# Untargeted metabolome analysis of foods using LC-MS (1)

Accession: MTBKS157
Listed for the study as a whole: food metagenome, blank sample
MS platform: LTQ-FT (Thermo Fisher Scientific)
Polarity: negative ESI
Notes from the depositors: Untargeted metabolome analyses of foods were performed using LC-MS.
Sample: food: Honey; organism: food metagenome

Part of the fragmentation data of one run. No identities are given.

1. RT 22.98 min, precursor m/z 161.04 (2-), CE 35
74.75 20
81.04 4
82.91 3
85.08 9
88.87 20
96.91 4
100.94 29
112.91 100
115.14 6
116.98 34
130.97 51
133.03 15
141.30 8
143.00 82

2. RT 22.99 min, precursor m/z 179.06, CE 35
60.04 12
82.97 4
88.97 43
90.05 21
93.03 12
107.91 12
113.76 8
116.11 14
120.09 29
131.57 32
134.12 10
135.93 100
142.05 14
143.97 62
150.01 44
151.92 49
161.92 71
163.06 57

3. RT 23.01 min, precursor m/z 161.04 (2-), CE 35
58.88 7
70.92 6
73.06 10
80.91 3
82.93 6
84.99 5
88.93 23
97.03 12
98.95 13
100.93 36
112.93 100
114.82 5
116.93 11
124.91 4
128.88 2
130.94 33
132.77 9
142.99 27

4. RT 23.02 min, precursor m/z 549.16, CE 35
370.08 4
387.52 3
388.20 3
410.31 3
460.31 6
489.84 2
503.16 8
504.26 100
530.33 4

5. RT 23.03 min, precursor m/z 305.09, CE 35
96.99 16
100.98 17
112.89 41
125.03 38
126.93 27
143.00 99
152.90 11
155.00 22
158.90 14
160.99 36
166.99 14
168.87 17
178.89 60
184.93 17
195.00 11
197.07 23
215.06 46
227.11 17
231.00 14
243.19 13
244.99 48
257.28 18
259.02 71
261.00 12
269.19 13
274.93 28
277.23 16
287.12 100

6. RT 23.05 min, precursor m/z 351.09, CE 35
143.00 3
170.97 2
179.04 3
305.14 100
323.20 5

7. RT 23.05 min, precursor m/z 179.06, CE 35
89.08 48
89.88 17
92.92 18
113.99 25
118.15 12
119.18 36
119.92 12
128.03 10
136.17 100
144.02 64
151.99 12
159.94 9
161.94 60
163.00 31

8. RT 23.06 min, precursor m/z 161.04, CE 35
59.07 6
72.87 15
74.93 11
83.13 14
84.91 3
99.07 11
100.87 27
112.96 64
115.02 10
116.82 14
130.93 100
133.01 35
142.99 27

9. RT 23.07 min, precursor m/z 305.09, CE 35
97.03 17
101.01 25
112.96 32
124.91 42
126.88 14
142.95 100
153.08 11
159.02 15
161.04 48
167.02 31
168.92 14
170.94 11
176.87 16
179.03 29
185.01 24
197.05 23
215.01 67
227.07 23
229.22 13
231.12 22
245.13 40
257.26 13
259.06 35
261.21 39
275.12 18
277.09 19
286.52 11
287.14 87

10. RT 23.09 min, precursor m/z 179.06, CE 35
60.20 4
87.74 5
88.90 11
89.81 12
92.90 7
101.82 8
105.92 5
106.73 8
114.05 16
119.02 8
120.14 2
125.00 3
131.49 8
136.09 100
144.12 16
152.05 18
161.94 44
163.10 31
165.01 6

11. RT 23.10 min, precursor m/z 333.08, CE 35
124.97 2
209.05 2
243.12 5
287.03 100
289.20 3

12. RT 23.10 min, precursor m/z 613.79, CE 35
254.05 26
271.83 74
290.91 18
308.34 14
323.34 28
368.99 43
386.39 28
390.24 18
422.13 50
432.25 55
433.35 70
434.03 100
452.25 41
470.02 37
477.49 30
505.32 70
510.26 77
523.26 76
524.26 32
533.38 51
541.33 32
553.30 12
554.47 67
568.63 28
569.52 74
578.44 28
596.35 65

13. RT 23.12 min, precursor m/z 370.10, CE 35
323.11 16
324.11 100

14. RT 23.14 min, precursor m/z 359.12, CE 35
113.01 16
118.99 12
142.57 7
152.95 19
179.02 100
190.97 7
195.07 12
197.01 7
213.11 13
225.15 7
237.04 7
241.07 11
242.91 11
251.20 9
263.26 7
268.83 25
271.28 11
283.08 9
287.07 17
297.28 7
313.05 41
315.12 41
322.29 21
323.03 22
324.29 9
329.25 38
331.32 24
341.08 62

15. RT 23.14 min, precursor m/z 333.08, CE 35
125.02 2
153.03 2
160.95 4
243.10 5
287.05 100
289.18 2
315.19 3

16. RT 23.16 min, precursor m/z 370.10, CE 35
323.16 48
324.20 100

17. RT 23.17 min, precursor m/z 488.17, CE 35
147.03 6
164.05 31
174.01 6
178.92 6
186.11 21
198.12 4
222.13 6
228.00 2
230.71 2
236.03 24
245.96 5
247.98 5
260.17 5
290.17 10
307.62 16
308.25 100
325.33 2
398.22 8
416.17 4
440.23 2
442.03 4
470.25 5

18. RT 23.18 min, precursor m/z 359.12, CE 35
120.91 6
142.05 4
150.84 6
153.02 28
161.05 20
179.04 100
197.22 5
223.02 9
240.96 7
252.99 8
257.10 22
262.28 4
268.57 4
269.21 15
281.23 4
287.24 5
288.00 8
291.08 9
293.11 5
297.04 11
299.07 9
313.23 31
315.12 27
323.21 35
329.08 5
341.01 30
342.23 6
344.27 4

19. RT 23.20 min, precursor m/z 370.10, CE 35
323.16 15
324.19 100

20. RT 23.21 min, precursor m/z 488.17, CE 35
142.95 2
146.97 3
156.08 3
164.09 32
174.04 6
178.98 10
186.10 11
206.08 3
222.15 3
235.97 32
246.08 5
248.20 10
260.20 2
262.46 3
264.23 2
290.23 9
308.08 100
323.14 3
372.30 2
398.15 9
416.15 8
428.02 2
442.10 3
444.21 2

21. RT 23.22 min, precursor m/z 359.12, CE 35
124.24 7
135.00 3
143.07 8
152.93 12
166.92 8
179.11 100
189.12 5
190.14 4
196.87 13
210.93 6
215.61 12
223.32 4
234.99 4
244.37 6
245.42 4
253.21 10
254.22 6
257.22 23
261.96 9
263.06 4
269.13 14
287.02 4
299.23 8
313.18 27
314.23 5
315.31 27
322.99 16
341.17 22

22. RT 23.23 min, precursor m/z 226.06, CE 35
142.18 4
179.07 24
180.02 100
181.98 2
207.89 3

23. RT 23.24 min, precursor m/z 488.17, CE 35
147.04 3
164.07 28
174.00 5
178.91 5
186.10 12
198.11 3
221.99 5
236.08 20
246.11 9
248.14 3
260.01 4
263.16 2
290.19 13
308.11 100
372.38 2
398.10 6
416.09 6

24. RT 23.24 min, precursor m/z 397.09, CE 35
323.12 100
351.07 45
353.03 4
369.10 5

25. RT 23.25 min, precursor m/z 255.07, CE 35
74.92 29
88.97 3
118.86 5
143.03 6
161.02 7
179.02 100
194.01 8
211.00 5

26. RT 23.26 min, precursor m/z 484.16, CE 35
141.94 95
143.15 5
158.09 8
161.01 49
179.02 100
220.98 12
228.02 5
250.99 13
258.07 4
263.02 9
269.13 8
280.68 6
304.02 54
322.21 20
322.94 7
331.46 5
332.20 6
334.17 7
340.99 70
345.94 8
364.06 17
376.08 22
394.15 17
396.14 13
408.25 4
422.05 6
438.21 28
466.19 10

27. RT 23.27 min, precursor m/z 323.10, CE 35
94.98 3
100.97 16
113.01 32
118.99 7
125.03 6
129.05 2
130.95 5
142.00 7
143.03 29
159.05 4
160.99 100
166.95 6
179.01 21
191.01 2
197.03 4
202.99 12
215.16 5
221.05 20
233.03 67
235.07 8
245.32 2
251.18 2
263.11 6
275.10 6
277.14 25
279.34 3
293.10 6
305.16 50

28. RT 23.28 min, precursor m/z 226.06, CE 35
142.08 6
179.00 13
180.02 100
182.11 4

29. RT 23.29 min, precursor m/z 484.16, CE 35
142.01 62
142.99 8
160.97 38
178.91 100
221.18 13
224.27 4
226.13 5
262.89 14
281.03 6
285.90 4
292.30 5
304.14 41
305.13 7
314.04 4
331.27 5
340.83 33
364.25 8
376.02 14
393.98 25
395.45 4
396.23 14
424.00 12
438.39 4
439.31 6
439.97 8
447.90 4
453.89 7
466.30 5

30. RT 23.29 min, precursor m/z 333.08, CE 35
152.93 2
160.89 2
209.07 2
243.11 7
287.13 100
289.12 2
